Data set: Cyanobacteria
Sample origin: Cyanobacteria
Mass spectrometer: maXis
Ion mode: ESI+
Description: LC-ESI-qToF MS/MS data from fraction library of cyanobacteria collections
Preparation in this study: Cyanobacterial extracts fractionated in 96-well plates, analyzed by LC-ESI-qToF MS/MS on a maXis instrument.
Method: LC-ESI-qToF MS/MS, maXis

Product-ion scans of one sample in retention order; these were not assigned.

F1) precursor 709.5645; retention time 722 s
strong (>30%): 311.333 424.020 425.329 439.213 454.295 496.280 522.680 535.232 547.566 562.449 570.413 571.373 573.116 703.042 706.474 706.810 707.482 707.546

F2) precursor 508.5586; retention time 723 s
strong (>30%): 188.006 215.061 226.965 254.286 256.261 270.311 274.798 356.677 371.098 384.756 388.318 441.295 442.297 450.497 499.235 499.364 505.795 506.549

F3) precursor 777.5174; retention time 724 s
strong (>30%): 325.134 338.281 497.308 498.308 522.595
medium (5-30%): 97.030 131.051 191.089 200.956 306.892 341.199 348.199 474.383 536.311 549.435 583.287 635.708 745.468

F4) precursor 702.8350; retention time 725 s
strong (>30%): 226.951 362.928 430.913
medium (5-30%): 159.970 215.108 294.942 311.280 431.916 432.915 498.900 566.883 569.375 571.383 634.887 637.553 672.465 699.499 699.549

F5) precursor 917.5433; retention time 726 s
strong (>30%): 539.239
medium (5-30%): 226.955 303.027 538.223 540.243 565.238 566.886 583.239 615.261 621.258 645.265 677.926 677.968 789.966 841.506 900.579
weak (<5%): 466.538 590.250

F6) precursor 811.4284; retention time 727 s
strong (>30%): 146.115 555.215 556.224 583.249 584.253 587.467 807.625 808.512 809.626
medium (5-30%): 362.925 527.172 557.207 585.252 654.599 808.609 809.397 809.516 809.668

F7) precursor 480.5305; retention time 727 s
strong (>30%): 441.298
medium (5-30%): 162.949 226.965 257.301 286.745 298.942 336.159 368.102 370.243 371.167 433.442 440.929 442.301 477.255

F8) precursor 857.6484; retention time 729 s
strong (>30%): 441.298 583.250 584.255 605.243 606.252 855.607 855.659
medium (5-30%): 226.948 329.024 367.224 430.910 442.298 522.667 574.910 791.563 792.578 854.679 855.545

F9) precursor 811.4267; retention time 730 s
strong (>30%): 146.116 167.032 226.950 263.129 270.987 301.206 529.273 555.224 556.228 583.252 584.263 634.881 672.467 807.535 808.539 809.515 809.605 809.681

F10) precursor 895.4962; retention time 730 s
strong (>30%): 560.237 561.249 622.278 623.285
medium (5-30%): 226.958 517.253 533.253 541.217 543.231 559.231 562.249 563.261 573.249 577.279 591.260 605.278 624.293 839.548

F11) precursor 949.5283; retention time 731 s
strong (>30%): 503.246 504.248 707.301 811.466
medium (5-30%): 226.953 430.923 441.301 534.219 621.270 648.291 708.311 812.466 813.470 859.546 918.545 947.441 947.578 947.830

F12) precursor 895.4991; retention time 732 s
strong (>30%): 560.241 561.248 563.260 622.276 623.284
medium (5-30%): 226.948 517.253 541.222 542.221 550.251 562.255 573.252 578.284 591.259 605.278 624.301 838.548 839.552

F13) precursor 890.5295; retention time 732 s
strong (>30%): 886.556 887.565 888.567
medium (5-30%): 226.955 430.916 515.243 516.243 541.220 542.219 547.268 575.264 576.281 592.263 609.268 610.276 614.266 827.537 828.557

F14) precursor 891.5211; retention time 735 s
strong (>30%): 541.221 575.269 887.562 888.564 889.568
medium (5-30%): 226.948 380.470 438.500 441.297 515.247 531.237 542.222 608.265 609.268 610.272 613.256 827.545 886.551

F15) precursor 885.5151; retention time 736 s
strong (>30%): 226.950 430.922 466.535 515.243 531.239 575.264 576.267 591.258 593.280 594.283 609.271 610.277 825.531 826.530 827.551 883.667 883.697
medium (5-30%): 492.246

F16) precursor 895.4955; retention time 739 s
strong (>30%): 541.220 542.222 623.284
medium (5-30%): 226.952 362.979 533.252 543.223 560.244 561.253 563.267 573.255 612.252 617.234 618.244 619.245 622.275 811.477 839.546

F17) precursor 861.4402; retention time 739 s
strong (>30%): 329.020 441.302 583.249 584.243 585.240 605.240 608.264
medium (5-30%): 130.159 158.959 241.105 289.004 301.216 321.857 466.803 495.286 503.301 607.236 787.423

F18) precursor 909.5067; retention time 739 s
strong (>30%): 226.951 907.534
medium (5-30%): 158.963 294.936 362.924 430.919 494.566 498.894 539.250 555.230 556.234 635.865 702.857 770.842 840.489 905.584 906.574 906.612

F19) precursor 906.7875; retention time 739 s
strong (>30%): 226.953 562.249 575.261 623.281 624.285 902.586 903.562 904.569
medium (5-30%): 555.232 561.248 563.254 622.288 625.292 634.878 661.299 662.312 770.855 839.482

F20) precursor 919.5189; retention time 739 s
strong (>30%): 539.240 540.250 591.261 645.261 915.566
medium (5-30%): 226.953 242.960 313.173 466.522 496.573 519.323 575.263 640.244 646.267 683.288 770.850 917.556 917.895

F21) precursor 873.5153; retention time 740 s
strong (>30%): 535.232 594.245 595.254 596.259
medium (5-30%): 158.965 226.952 362.927 430.918 461.204 536.236 537.245 566.886 634.879 803.570 805.577 811.473 871.646 871.734

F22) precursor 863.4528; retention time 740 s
strong (>30%): 583.248 861.472
medium (5-30%): 158.967 226.951 362.920 366.907 430.918 441.312 442.296 584.251 585.265 586.262 605.231 607.246 608.255 643.526 860.686 861.368

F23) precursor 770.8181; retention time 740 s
strong (>30%): 226.950
medium (5-30%): 158.965 235.131 252.882 360.964 362.923 430.918 474.381 498.903 566.889 581.759 634.876 702.864 704.875 766.622 768.519 768.625 768.688

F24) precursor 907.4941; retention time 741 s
strong (>30%): 226.950 362.922 575.262 623.281 624.290 625.291 661.299 662.315 903.571 904.559 905.567
medium (5-30%): 430.924 537.223 556.236 562.248 577.270 634.882 702.871

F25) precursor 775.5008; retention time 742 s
strong (>30%): 158.963 226.955 261.224 362.919 430.909 431.960 467.250 497.032 497.305 498.311 519.287 520.289 521.304 522.595 523.595 621.248 633.553 702.852

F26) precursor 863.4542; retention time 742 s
strong (>30%): 583.257 861.471
medium (5-30%): 158.966 226.948 264.195 329.024 391.269 408.274 441.298 442.287 451.364 584.249 605.224 607.245 608.250 608.327 703.887 831.713

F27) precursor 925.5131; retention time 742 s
strong (>30%): 539.239 540.241 645.267 922.010 923.007 923.558
medium (5-30%): 226.951 615.254 646.265 683.281 719.850 790.974 861.490 862.478 863.486 921.573 922.086 923.997

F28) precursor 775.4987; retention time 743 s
strong (>30%): 497.304 519.293
medium (5-30%): 158.965 226.951 227.956 243.214 313.276 314.280 335.253 378.896 457.159 498.308 498.929 520.293 574.571 702.383 734.936 772.608

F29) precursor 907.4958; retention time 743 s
strong (>30%): 226.952 503.245 903.567 904.565 905.572
medium (5-30%): 362.925 504.247 515.244 548.269 561.236 575.262 576.272 577.279 623.278 624.281 634.880 662.307 839.494

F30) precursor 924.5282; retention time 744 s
strong (>30%): 539.243 540.245 922.012 923.013
medium (5-30%): 226.950 335.218 537.238 538.241 541.240 587.434 615.250 645.265 787.840 861.474 862.486 907.533 921.550 922.437

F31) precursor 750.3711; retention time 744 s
strong (>30%): 709.378 710.382 711.374
medium (5-30%): 226.952 368.373 430.925 502.773 594.348 695.357 696.088 710.233 711.974 712.383 746.867 747.522 747.578 747.845 748.844

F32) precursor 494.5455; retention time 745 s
strong (>30%): 226.952 362.928
medium (5-30%): 119.914 158.966 271.315 294.938 318.245 318.799 352.252 430.916 444.783 452.487 453.788 458.548 465.487 465.794 471.813 492.540

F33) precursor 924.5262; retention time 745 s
strong (>30%): 539.241 540.241 922.007
medium (5-30%): 226.949 430.914 498.906 541.244 582.427 645.272 646.278 650.836 677.279 677.974 861.479 861.522 920.543 922.537 923.017

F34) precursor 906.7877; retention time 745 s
strong (>30%): 226.953 575.269 623.286 624.284 625.295 902.585 903.572 904.570
medium (5-30%): 362.922 503.247 515.246 520.239 561.249 562.251 563.255 576.272 591.261 661.307

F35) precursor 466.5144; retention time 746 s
strong (>30%): 226.950 242.290 244.131 271.319 277.004 327.890 374.391 428.187 463.398

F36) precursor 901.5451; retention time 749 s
strong (>30%): 622.276 623.283
medium (5-30%): 226.952 503.247 520.240 547.278 560.236 561.249 562.246 563.264 573.244 574.244 575.266 605.275 606.283 624.283 625.285 898.560

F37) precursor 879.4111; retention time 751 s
strong (>30%): 811.428 812.432 879.410
medium (5-30%): 226.942 294.924 466.510 482.774 537.211 555.207 557.197 581.218 583.226 595.219 600.229 813.426 814.430 863.451 875.510

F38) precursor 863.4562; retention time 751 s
strong (>30%): 583.230 863.455
medium (5-30%): 152.854 177.103 226.944 279.183 302.163 337.731 364.893 441.277 443.829 474.110 476.396 584.234 607.219 608.253 609.252 861.450

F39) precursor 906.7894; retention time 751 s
strong (>30%): 226.942 623.261 903.529 904.528
medium (5-30%): 362.916 430.898 498.882 503.224 504.237 515.222 591.251 593.257 624.256 661.270 702.841 770.818 838.807 902.552
